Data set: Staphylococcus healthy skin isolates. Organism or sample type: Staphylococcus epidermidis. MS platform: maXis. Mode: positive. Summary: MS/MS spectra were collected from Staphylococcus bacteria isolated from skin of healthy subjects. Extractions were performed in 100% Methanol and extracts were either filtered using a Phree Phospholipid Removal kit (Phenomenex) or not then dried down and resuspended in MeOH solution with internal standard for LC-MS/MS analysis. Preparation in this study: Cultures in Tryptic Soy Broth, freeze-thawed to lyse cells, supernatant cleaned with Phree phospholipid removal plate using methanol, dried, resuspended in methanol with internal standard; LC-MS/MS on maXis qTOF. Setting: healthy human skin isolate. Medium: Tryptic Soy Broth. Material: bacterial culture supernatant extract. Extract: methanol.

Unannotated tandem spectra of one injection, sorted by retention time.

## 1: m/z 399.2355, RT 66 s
[116.067, 2]
[134.102, 1]
[155.083, 2]
[158.092, 13]
[175.119, 16]
[176.130, 4]
[184.099, 2]
[185.131, 2]
[188.071, 14]
[189.075, 5]
[197.128, 11]
[199.111, 2]
[205.097, 15]
[213.123, 2]
[225.129, 2]
[250.116, 2]
[315.136, 2]
[332.145, 2]
[339.211, 2]
[340.194, 2]
[382.193, 3]
[399.235, 100]

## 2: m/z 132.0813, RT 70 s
[86.097, 21]
[132.082, 100]

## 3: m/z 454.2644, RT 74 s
[116.070, 11]
[147.073, 10]
[169.126, 5]
[182.084, 6]
[211.110, 19]
[215.100, 5]
[215.139, 75]
[228.139, 13]
[229.128, 15]
[229.156, 48]
[230.114, 5]
[240.132, 8]
[244.129, 69]
[245.129, 7]
[266.125, 8]
[323.149, 6]
[340.183, 6]
[436.235, 8]
[437.231, 6]
[451.257, 6]
[452.190, 6]
[454.265, 100]

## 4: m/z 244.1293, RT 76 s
[84.041, 52]
[84.073, 52]
[84.080, 60]
[86.095, 49]
[104.054, 52]
[107.052, 49]
[115.088, 62]
[120.999, 50]
[121.064, 58]
[129.099, 100]
[130.072, 56]
[134.033, 66]
[147.052, 50]
[147.113, 86]
[175.018, 49]
[181.090, 92]
[183.109, 69]
[196.077, 65]
[199.184, 53]
[215.149, 51]
[242.125, 58]
[242.198, 93]

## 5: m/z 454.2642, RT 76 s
[110.075, 6]
[116.068, 7]
[129.101, 5]
[147.078, 7]
[169.128, 4]
[183.108, 7]
[211.107, 19]
[215.138, 73]
[216.142, 12]
[222.122, 4]
[228.135, 29]
[229.121, 24]
[229.154, 43]
[230.119, 7]
[240.135, 7]
[244.070, 5]
[244.129, 89]
[266.123, 5]
[436.224, 14]
[452.209, 7]
[452.250, 4]
[454.265, 100]

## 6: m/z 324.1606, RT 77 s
[120.080, 14]
[129.105, 15]
[130.053, 13]
[166.064, 27]
[167.085, 17]
[169.066, 15]
[173.128, 23]
[183.117, 12]
[183.152, 13]
[200.151, 12]
[213.120, 13]
[229.153, 30]
[235.108, 18]
[245.103, 14]
[249.097, 17]
[254.130, 20]
[262.096, 16]
[268.129, 12]
[272.136, 100]
[301.161, 34]
[308.056, 12]
[324.160, 17]

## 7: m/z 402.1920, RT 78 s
[102.056, 15]
[130.051, 10]
[148.060, 75]
[173.090, 29]
[187.109, 10]
[203.100, 11]
[205.095, 11]
[213.126, 9]
[217.083, 10]
[219.104, 10]
[230.119, 17]
[235.092, 53]
[258.147, 19]
[285.137, 10]
[286.148, 11]
[314.128, 14]
[332.145, 100]
[373.177, 14]
[393.187, 23]
[400.150, 10]
[400.238, 66]
[402.197, 16]

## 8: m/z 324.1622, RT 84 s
[112.087, 9]
[155.087, 4]
[166.059, 5]
[183.149, 25]
[195.079, 11]
[199.068, 5]
[200.149, 13]
[210.098, 4]
[213.087, 12]
[229.155, 55]
[230.156, 12]
[244.140, 5]
[255.106, 14]
[271.153, 6]
[272.135, 100]
[273.137, 19]
[289.163, 4]
[292.164, 10]
[301.159, 28]

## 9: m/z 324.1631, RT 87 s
[120.083, 10]
[164.092, 7]
[174.139, 8]
[183.148, 24]
[191.120, 7]
[207.111, 11]
[213.092, 10]
[229.158, 100]
[230.135, 7]
[230.160, 10]
[244.132, 9]
[244.153, 6]
[247.124, 7]
[254.129, 14]
[255.111, 19]
[271.149, 18]
[272.080, 7]
[272.135, 93]
[273.138, 10]
[292.162, 17]
[301.164, 34]
[324.161, 8]

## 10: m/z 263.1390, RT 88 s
[84.080, 4]
[86.099, 4]
[98.061, 6]
[120.082, 4]
[129.102, 4]
[130.081, 3]
[132.100, 4]
[147.118, 4]
[157.135, 33]
[158.138, 4]
[175.087, 3]
[177.101, 3]
[185.131, 19]
[186.132, 3]
[188.075, 5]
[195.114, 4]
[214.092, 3]
[226.152, 3]
[244.166, 40]
[245.092, 5]
[245.168, 5]
[263.138, 100]

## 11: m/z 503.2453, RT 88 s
[183.116, 15]
[187.107, 71]
[188.115, 18]
[209.058, 16]
[226.079, 18]
[227.102, 23]
[229.112, 21]
[241.084, 20]
[243.107, 100]
[244.090, 19]
[244.128, 93]
[257.108, 15]
[261.145, 15]
[301.165, 15]
[331.157, 19]
[344.181, 44]
[355.127, 25]
[372.149, 48]
[373.133, 33]
[500.275, 27]
[501.272, 41]
[503.246, 89]

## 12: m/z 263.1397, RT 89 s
[86.097, 3]
[101.110, 2]
[129.102, 3]
[130.070, 2]
[130.080, 2]
[147.119, 4]
[156.079, 2]
[157.134, 38]
[158.137, 5]
[175.086, 2]
[185.128, 31]
[186.134, 3]
[187.107, 2]
[188.070, 7]
[195.113, 2]
[203.081, 2]
[226.153, 5]
[230.150, 2]
[244.165, 22]
[245.095, 5]
[245.172, 5]
[263.139, 100]

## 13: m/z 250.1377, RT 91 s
[102.057, 7]
[104.051, 17]
[106.040, 8]
[110.071, 16]
[120.082, 100]
[121.085, 13]
[143.118, 6]
[156.075, 27]
[169.132, 6]
[178.141, 6]
[200.141, 6]
[202.130, 11]
[205.077, 5]
[219.073, 6]
[219.150, 52]
[221.153, 6]
[227.162, 5]
[233.107, 6]
[235.117, 28]
[247.144, 17]
[248.137, 7]
[250.139, 11]

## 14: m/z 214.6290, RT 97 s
[84.044, 21]
[86.098, 4]
[101.077, 5]
[112.073, 4]
[115.087, 23]
[130.050, 100]
[131.057, 4]
[147.065, 4]
[147.077, 6]
[157.133, 24]
[166.081, 4]
[166.122, 7]
[185.126, 58]
[186.132, 6]
[199.111, 16]
[211.123, 4]
[213.093, 5]
[213.120, 11]

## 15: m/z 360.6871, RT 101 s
[110.071, 46]
[116.071, 95]
[129.101, 46]
[133.062, 17]
[156.075, 14]
[176.119, 12]
[181.056, 12]
[184.103, 10]
[185.101, 14]
[199.069, 12]
[199.177, 40]
[227.175, 65]
[228.175, 14]
[232.118, 12]
[235.122, 12]
[244.135, 16]
[246.138, 13]
[251.147, 12]
[269.160, 11]
[293.122, 12]
[359.153, 18]
[360.687, 100]

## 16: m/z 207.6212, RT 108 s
[84.045, 45]
[101.063, 11]
[115.071, 27]
[115.086, 39]
[129.103, 7]
[130.050, 100]
[131.053, 24]
[132.081, 5]
[143.122, 21]
[147.070, 16]
[153.141, 20]
[155.073, 19]
[159.114, 17]
[175.068, 12]
[181.107, 22]
[184.041, 29]
[188.091, 25]
[189.076, 15]
[197.167, 15]
[199.109, 13]
[206.057, 21]
[206.097, 16]

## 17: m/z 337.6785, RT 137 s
[143.117, 54]
[144.118, 6]
[147.076, 12]
[171.112, 44]
[172.115, 4]
[227.100, 8]
[233.129, 16]
[244.128, 100]
[245.134, 9]
[261.122, 8]
[268.165, 6]

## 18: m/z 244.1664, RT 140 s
[84.044, 4]
[86.097, 14]
[99.869, 5]
[102.073, 7]
[113.069, 8]
[129.057, 6]
[130.053, 6]
[132.071, 5]
[132.099, 48]
[139.044, 7]
[141.068, 10]
[147.073, 7]
[148.068, 5]
[175.097, 5]
[191.079, 6]
[197.129, 100]
[198.117, 8]
[200.128, 5]
[212.137, 4]
[215.131, 5]
[225.129, 27]
[228.049, 6]

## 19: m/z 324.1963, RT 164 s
[110.074, 11]
[116.071, 100]
[117.075, 6]
[166.060, 19]
[169.133, 16]
[181.110, 15]
[185.166, 35]
[192.074, 10]
[197.129, 8]
[209.105, 59]
[210.105, 21]
[211.148, 9]
[213.158, 13]
[223.156, 8]
[233.140, 10]
[244.129, 41]
[261.134, 23]
[279.144, 9]
[287.167, 6]
[295.188, 6]
[304.171, 9]
[322.184, 46]

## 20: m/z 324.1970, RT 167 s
[86.090, 8]
[106.052, 21]
[110.069, 8]
[116.070, 100]
[117.077, 7]
[120.081, 14]
[130.052, 5]
[166.059, 7]
[171.151, 6]
[181.105, 7]
[185.163, 5]
[192.077, 8]
[197.127, 8]
[199.145, 5]
[209.104, 31]
[210.099, 6]
[213.156, 13]
[244.131, 23]
[277.099, 5]
[279.151, 5]
[296.193, 6]
[322.186, 24]

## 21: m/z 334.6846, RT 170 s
[86.095, 7]
[156.102, 5]
[167.080, 9]
[184.107, 11]
[195.077, 4]
[201.122, 100]
[202.127, 11]
[212.103, 44]
[213.103, 4]
[229.120, 26]
[229.154, 45]
[230.158, 7]
[309.147, 6]
[326.170, 4]

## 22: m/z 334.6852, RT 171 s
[86.096, 10]
[116.066, 5]
[129.103, 5]
[132.099, 5]
[148.058, 5]
[167.077, 7]
[183.148, 6]
[184.107, 9]
[187.142, 5]
[197.108, 5]
[201.123, 100]
[202.128, 10]
[212.103, 34]
[215.138, 6]
[229.115, 12]
[229.154, 45]
[230.150, 7]
[239.135, 5]
[261.130, 5]
[267.139, 7]
[294.156, 9]
[309.149, 6]

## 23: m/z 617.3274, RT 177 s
[183.149, 37]
[211.143, 36]
[212.148, 17]
[215.138, 16]
[217.134, 18]
[229.154, 33]
[230.111, 13]
[244.128, 41]
[245.134, 35]
[263.142, 15]
[265.163, 14]
[273.135, 21]
[293.161, 20]
[316.186, 52]
[326.207, 20]
[341.184, 38]
[360.193, 14]
[417.217, 26]
[598.339, 20]
[614.358, 22]
[615.329, 16]
[617.328, 100]

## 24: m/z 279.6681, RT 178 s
[120.081, 100]
[121.085, 9]
[166.086, 57]
[167.115, 6]
[169.135, 10]
[171.148, 35]
[172.155, 5]
[182.114, 7]
[183.127, 13]
[195.115, 5]
[197.127, 11]
[199.143, 38]
[200.139, 6]
[263.139, 17]

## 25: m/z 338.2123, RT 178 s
[110.072, 5]
[116.071, 100]
[117.074, 8]
[166.059, 14]
[178.139, 6]
[220.109, 10]
[223.149, 4]
[233.140, 7]
[237.131, 37]
[238.135, 7]
[261.136, 6]
[279.146, 4]

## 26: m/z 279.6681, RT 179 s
[120.081, 100]
[121.074, 6]
[131.047, 5]
[141.110, 5]
[144.084, 7]
[155.127, 7]
[166.086, 82]
[167.089, 12]
[167.112, 18]
[169.137, 14]
[171.149, 51]
[172.153, 18]
[182.115, 11]
[183.111, 5]
[197.126, 6]
[199.144, 45]
[201.108, 6]
[233.091, 5]
[263.143, 12]
[266.190, 7]
[268.206, 9]
[278.101, 5]

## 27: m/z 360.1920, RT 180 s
[106.051, 7]
[110.069, 8]
[116.074, 10]
[136.070, 8]
[139.116, 8]
[143.121, 7]
[163.079, 7]
[171.080, 7]
[183.129, 7]
[184.108, 8]
[185.153, 8]
[200.139, 7]
[217.095, 8]
[244.126, 10]
[256.087, 7]
[263.141, 33]
[264.137, 9]
[271.169, 8]
[313.236, 8]
[343.145, 8]
[358.205, 28]
[360.192, 100]

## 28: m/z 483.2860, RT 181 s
[183.149, 13]
[211.142, 10]
[215.139, 100]
[216.143, 11]
[308.196, 5]
[316.187, 13]

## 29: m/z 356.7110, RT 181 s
[116.072, 13]
[153.100, 5]
[180.078, 4]
[181.090, 4]
[183.126, 6]
[199.178, 5]
[212.151, 4]
[227.177, 24]
[229.154, 100]
[230.157, 17]
[240.145, 24]
[241.142, 4]
[300.170, 4]
[337.197, 6]
[356.715, 4]

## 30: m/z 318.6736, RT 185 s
[116.072, 100]
[118.069, 8]
[120.084, 9]
[148.064, 9]
[159.095, 8]
[160.110, 8]
[184.074, 9]
[196.078, 12]
[197.048, 7]
[201.131, 10]
[203.104, 9]
[204.133, 5]
[211.142, 11]
[232.079, 7]
[233.063, 7]
[233.121, 27]
[233.178, 8]
[234.132, 8]
[261.129, 17]
[261.162, 40]
[279.141, 10]

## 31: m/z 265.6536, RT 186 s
[86.098, 75]
[120.084, 28]
[122.088, 20]
[127.058, 20]
[127.088, 100]
[128.093, 17]
[132.100, 53]
[139.074, 16]
[155.079, 63]
[166.084, 16]
[183.152, 34]
[184.153, 23]
[217.110, 24]
[217.138, 59]
[229.154, 16]
[230.155, 17]
[245.139, 30]
[252.133, 19]
[256.139, 19]
[261.158, 16]
[263.130, 15]
[264.145, 18]

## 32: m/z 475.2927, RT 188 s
[116.069, 6]
[120.081, 4]
[183.146, 9]
[197.132, 4]
[199.086, 7]
[211.143, 4]
[217.137, 4]
[219.151, 5]
[229.156, 100]
[230.160, 10]
[231.175, 5]
[244.130, 5]
[245.120, 8]
[247.143, 11]
[376.218, 5]
[473.230, 5]
[473.280, 22]
[475.295, 31]

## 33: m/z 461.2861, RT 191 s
[104.053, 16]
[116.073, 21]
[118.086, 40]
[178.137, 22]
[179.137, 16]
[197.125, 28]
[199.106, 33]
[223.153, 53]
[229.155, 100]
[230.163, 17]
[244.136, 21]
[245.120, 49]
[251.158, 47]
[252.159, 17]
[296.191, 20]
[324.183, 18]
[326.171, 18]
[341.179, 17]
[342.184, 27]
[344.183, 21]
[358.205, 17]
[455.256, 18]

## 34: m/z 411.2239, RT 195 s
[116.071, 100]
[117.078, 13]
[169.132, 25]
[171.116, 19]
[171.148, 22]
[195.079, 15]
[195.123, 19]
[197.133, 22]
[197.167, 14]
[213.087, 29]
[213.126, 46]
[213.165, 16]
[229.155, 30]
[241.083, 25]
[244.134, 21]
[263.137, 15]
[270.115, 13]
[272.166, 13]
[342.178, 14]
[367.212, 13]
[380.193, 21]
[409.201, 16]

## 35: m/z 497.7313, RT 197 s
[116.070, 100]
[117.077, 10]
[136.069, 7]
[137.078, 5]
[171.148, 4]
[185.053, 5]
[199.147, 4]
[208.116, 4]
[217.113, 8]
[229.154, 5]
[230.078, 6]
[231.062, 6]
[233.130, 15]
[245.116, 7]
[248.085, 7]
[248.139, 11]
[261.127, 7]
[262.126, 5]
[358.136, 7]
[359.128, 9]
[376.189, 8]
[489.272, 4]

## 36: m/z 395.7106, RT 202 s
[86.093, 17]
[115.057, 12]
[115.089, 12]
[116.077, 12]
[120.085, 17]
[136.042, 11]
[183.146, 12]
[197.132, 20]
[215.142, 14]
[217.130, 36]
[227.111, 14]
[229.151, 100]
[230.158, 18]
[233.133, 29]
[245.128, 61]
[257.138, 17]
[258.138, 11]
[261.120, 53]
[273.113, 11]
[302.155, 19]
[318.146, 11]
[344.191, 15]

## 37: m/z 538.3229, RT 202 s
[116.071, 17]
[120.079, 5]
[132.100, 5]
[169.133, 11]
[200.137, 7]
[211.143, 8]
[212.099, 5]
[213.119, 11]
[215.139, 100]
[216.139, 8]
[229.155, 22]
[230.113, 14]
[243.133, 6]
[244.132, 6]
[253.123, 6]
[298.212, 9]
[328.225, 13]
[360.193, 6]
[375.197, 6]
[515.216, 5]
[521.278, 6]
[522.295, 6]

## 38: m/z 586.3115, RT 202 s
[169.133, 11]
[183.154, 18]
[212.104, 23]
[217.128, 12]
[229.153, 24]
[230.114, 55]
[231.114, 10]
[235.148, 16]
[245.128, 21]
[252.138, 19]
[263.131, 21]
[284.121, 13]
[301.149, 100]
[302.152, 22]
[337.226, 36]
[338.172, 11]
[342.173, 11]
[344.180, 10]
[365.221, 20]
[399.205, 10]
[467.212, 21]
[584.282, 10]

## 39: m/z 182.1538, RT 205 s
[82.065, 10]
[98.096, 7]
[182.155, 100]

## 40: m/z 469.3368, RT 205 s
[182.155, 5]
[227.175, 100]
[228.180, 12]
[243.171, 15]

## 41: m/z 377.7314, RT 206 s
[116.072, 22]
[169.131, 5]
[176.129, 4]
[182.168, 4]
[183.149, 9]
[195.149, 8]
[197.101, 6]
[197.134, 9]
[217.132, 7]
[225.169, 10]
[229.154, 100]
[230.159, 12]
[231.162, 4]
[237.171, 7]
[263.137, 9]
[282.193, 25]
[290.139, 23]
[294.153, 5]
[294.184, 10]
[296.196, 9]
[362.225, 5]

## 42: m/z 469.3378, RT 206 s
[110.071, 17]
[112.109, 11]
[116.070, 62]
[117.071, 16]
[176.092, 13]
[183.082, 11]
[187.103, 32]
[211.144, 19]
[214.111, 14]
[215.141, 45]
[227.174, 100]
[229.159, 64]
[230.149, 15]
[236.125, 11]
[238.135, 11]
[243.173, 14]
[244.126, 10]
[244.155, 10]
[255.125, 11]
[326.210, 20]
[333.175, 11]
[340.253, 13]

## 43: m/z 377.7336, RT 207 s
[102.025, 4]
[116.069, 17]
[118.089, 5]
[120.081, 8]
[147.070, 5]
[181.063, 4]
[186.114, 5]
[222.102, 5]
[223.172, 4]
[229.156, 100]
[230.154, 6]
[245.121, 4]
[254.203, 6]
[263.136, 5]
[265.166, 11]
[282.193, 11]
[290.146, 6]
[296.195, 8]
[322.194, 5]
[344.170, 6]
[360.121, 4]
[368.270, 5]

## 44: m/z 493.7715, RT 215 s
[116.071, 100]
[117.078, 8]
[136.073, 9]
[155.080, 11]
[171.150, 15]
[183.150, 16]
[184.078, 8]
[199.146, 25]
[217.130, 8]
[229.154, 42]
[230.157, 8]
[235.143, 43]
[244.131, 8]
[245.128, 22]
[252.137, 9]
[263.140, 35]
[286.178, 10]
[337.220, 15]
[365.214, 18]
[383.227, 20]
[399.204, 22]
[492.222, 8]

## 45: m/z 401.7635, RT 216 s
[110.072, 6]
[166.060, 6]
[211.142, 15]
[223.162, 10]
[224.046, 6]
[224.158, 10]
[227.101, 6]
[229.155, 100]
[230.165, 15]
[233.134, 8]
[234.119, 9]
[249.101, 12]
[251.153, 31]
[279.143, 6]
[304.144, 6]
[310.172, 7]
[319.210, 6]
[326.167, 5]
[364.237, 11]
[365.239, 13]
[366.201, 7]
[376.197, 23]

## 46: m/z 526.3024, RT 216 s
[116.070, 11]
[169.076, 7]
[171.092, 41]
[181.100, 14]
[183.150, 7]
[215.139, 42]
[227.120, 7]
[227.156, 25]
[229.156, 29]
[244.133, 11]
[255.150, 10]
[268.148, 11]
[284.180, 9]
[312.172, 31]
[313.174, 7]
[326.212, 8]
[395.229, 11]
[396.231, 10]
[413.223, 18]
[414.225, 7]
[524.292, 11]
[526.305, 100]

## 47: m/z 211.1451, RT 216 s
[141.105, 100]
[164.109, 82]
[182.129, 55]
[183.140, 82]
[194.121, 85]

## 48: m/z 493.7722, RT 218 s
[116.070, 100]
[117.076, 14]
[136.078, 20]
[183.158, 25]
[215.140, 13]
[217.134, 20]
[229.087, 16]
[229.119, 20]
[229.159, 59]
[230.154, 26]
[235.147, 35]
[236.151, 16]
[244.092, 14]
[245.132, 35]
[252.133, 29]
[263.138, 33]
[334.180, 14]
[337.225, 19]
[338.233, 18]
[480.282, 38]
[492.241, 15]
[492.261, 17]

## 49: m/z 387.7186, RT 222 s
[120.087, 12]
[125.072, 12]
[171.150, 18]
[197.106, 23]
[203.068, 12]
[204.135, 12]
[216.137, 16]
[217.132, 16]
[229.154, 100]
[230.157, 19]
[243.111, 17]
[245.115, 12]
[245.142, 30]
[246.129, 16]
[251.127, 12]
[257.117, 14]
[274.161, 13]
[279.134, 12]
[285.135, 24]
[302.158, 25]
[303.159, 18]
[325.160, 14]

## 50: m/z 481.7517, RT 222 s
[86.095, 33]
[116.066, 100]
[120.083, 80]
[171.115, 78]
[173.129, 29]
[183.145, 32]
[197.131, 45]
[206.084, 32]
[217.130, 69]
[223.110, 63]
[229.153, 59]
[230.157, 48]
[244.132, 45]
[245.119, 57]
[247.143, 38]
[253.155, 35]
[263.137, 37]
[271.163, 31]
[316.190, 33]
[326.173, 37]
[326.208, 72]
[415.226, 31]

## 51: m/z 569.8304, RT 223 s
[132.100, 15]
[171.149, 11]
[185.164, 13]
[199.113, 16]
[199.143, 19]
[211.146, 9]
[213.159, 25]
[214.161, 9]
[227.105, 14]
[229.152, 26]
[244.128, 27]
[245.114, 100]
[246.114, 10]
[286.178, 6]
[312.223, 7]
[340.192, 6]
[342.181, 10]
[344.185, 13]
[358.197, 46]
[455.265, 11]
[472.291, 10]
[486.255, 10]

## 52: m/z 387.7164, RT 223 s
[132.096, 11]
[167.117, 8]
[180.073, 8]
[197.099, 9]
[203.119, 11]
[214.136, 8]
[215.138, 17]
[229.154, 100]
[230.161, 21]
[242.131, 9]
[244.122, 8]
[245.144, 19]
[251.139, 11]
[257.128, 8]
[261.159, 9]
[272.170, 8]
[286.176, 9]
[302.159, 19]
[303.167, 15]
[333.162, 9]
[358.193, 7]
[383.204, 7]

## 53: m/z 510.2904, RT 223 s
[116.072, 31]
[156.078, 24]
[179.080, 15]
[183.152, 19]
[185.166, 15]
[213.159, 13]
[215.132, 15]
[227.105, 15]
[229.154, 42]
[245.115, 29]
[282.145, 100]
[283.131, 13]
[283.157, 21]
[307.130, 13]
[324.143, 28]
[325.144, 22]
[368.239, 13]
[383.230, 21]
[395.231, 76]
[396.229, 28]
[507.208, 15]
[508.199, 22]

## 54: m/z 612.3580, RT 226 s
[116.073, 26]
[171.146, 23]
[195.115, 22]
[199.143, 81]
[227.094, 23]
[229.125, 13]
[229.155, 48]
[230.113, 53]
[244.133, 25]
[245.114, 88]
[287.155, 14]
[298.213, 88]
[342.185, 15]
[343.184, 19]
[344.184, 100]
[345.181, 16]
[358.212, 18]
[360.211, 19]
[455.266, 22]
[472.292, 18]
[486.268, 16]
[583.325, 23]

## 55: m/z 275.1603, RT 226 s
[102.091, 100]
[103.100, 27]
[118.070, 32]
[118.088, 55]
[130.054, 24]
[130.087, 20]
[144.042, 18]
[148.102, 24]
[162.035, 27]
[187.103, 9]
[201.075, 25]
[201.161, 16]
[229.168, 31]
[231.146, 18]
[233.143, 8]
[258.151, 22]
[259.114, 24]

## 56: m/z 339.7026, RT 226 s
[116.042, 9]
[116.071, 100]
[117.075, 10]
[143.116, 7]
[171.112, 14]
[183.147, 9]
[185.117, 8]
[212.058, 13]
[212.120, 40]
[213.100, 8]
[223.083, 12]
[230.061, 9]
[239.110, 11]
[244.122, 14]
[259.141, 10]
[275.057, 13]
[284.130, 12]
[290.144, 8]
[305.134, 9]
[324.231, 13]
[325.198, 22]
[336.165, 7]

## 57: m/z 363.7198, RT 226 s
[86.098, 17]
[156.079, 11]
[181.093, 11]
[197.129, 11]
[200.018, 12]
[200.163, 14]
[205.083, 13]
[211.145, 13]
[229.152, 100]
[230.158, 17]
[231.165, 13]
[259.123, 14]
[260.149, 25]
[261.144, 11]
[287.052, 12]
[288.096, 10]
[288.146, 50]
[291.030, 12]
[317.157, 11]
[319.162, 15]
[344.178, 15]
[362.178, 11]

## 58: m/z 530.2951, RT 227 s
[86.097, 4]
[116.071, 17]
[155.080, 5]
[183.148, 7]
[215.138, 9]
[229.155, 100]
[230.160, 6]
[245.112, 4]
[301.125, 9]
[302.151, 8]
[310.147, 5]
[371.192, 5]
[459.241, 4]
[460.270, 4]
[530.297, 22]

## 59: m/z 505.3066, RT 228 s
[84.044, 11]
[116.070, 17]
[120.081, 20]
[156.074, 15]
[171.149, 13]
[173.125, 11]
[179.124, 12]
[182.101, 9]
[192.155, 9]
[197.117, 11]
[199.106, 10]
[199.129, 9]
[217.138, 12]
[229.155, 100]
[230.114, 23]
[237.119, 10]
[246.136, 10]
[247.124, 15]
[294.174, 12]
[327.155, 11]
[342.179, 10]
[355.256, 11]

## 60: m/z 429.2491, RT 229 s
[117.071, 17]
[137.049, 23]
[158.080, 26]
[168.061, 17]
[171.087, 20]
[185.146, 17]
[215.140, 19]
[217.128, 16]
[227.152, 63]
[228.121, 19]
[229.147, 16]
[230.175, 16]
[244.129, 17]
[252.095, 18]
[261.145, 17]
[264.089, 17]
[266.161, 16]
[267.134, 25]
[298.180, 100]
[312.176, 19]
[316.174, 25]
[382.213, 15]

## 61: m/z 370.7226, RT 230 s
[115.090, 13]
[116.072, 18]
[147.073, 14]
[148.080, 23]
[160.112, 24]
[164.142, 16]
[174.123, 21]
[183.146, 15]
[188.071, 14]
[227.096, 14]
[227.124, 28]
[243.138, 13]
[244.129, 100]
[245.141, 17]
[246.129, 13]
[273.198, 100]
[274.201, 22]
[297.179, 19]
[301.191, 31]
[350.151, 13]
[351.204, 15]
[369.158, 15]

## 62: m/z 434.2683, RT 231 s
[83.047, 30]
[86.092, 73]
[104.903, 28]
[126.091, 30]
[133.100, 29]
[134.089, 28]
[166.089, 28]
[169.137, 92]
[183.150, 30]
[189.125, 28]
[197.125, 69]
[221.135, 29]
[281.180, 32]
[295.688, 31]
[296.197, 100]
[326.124, 27]
[342.179, 50]
[367.265, 30]
[393.247, 26]
[395.218, 28]
[395.271, 58]
[417.124, 27]

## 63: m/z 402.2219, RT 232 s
[116.069, 48]
[120.031, 17]
[120.079, 15]
[155.847, 18]
[167.119, 16]
[175.105, 16]
[184.148, 16]
[197.111, 15]
[201.124, 20]
[220.093, 15]
[242.140, 15]
[242.194, 15]
[243.107, 42]
[243.136, 100]
[244.134, 40]
[245.182, 20]
[269.184, 16]
[271.121, 16]
[339.136, 15]
[358.180, 20]
[384.187, 15]
[402.219, 93]
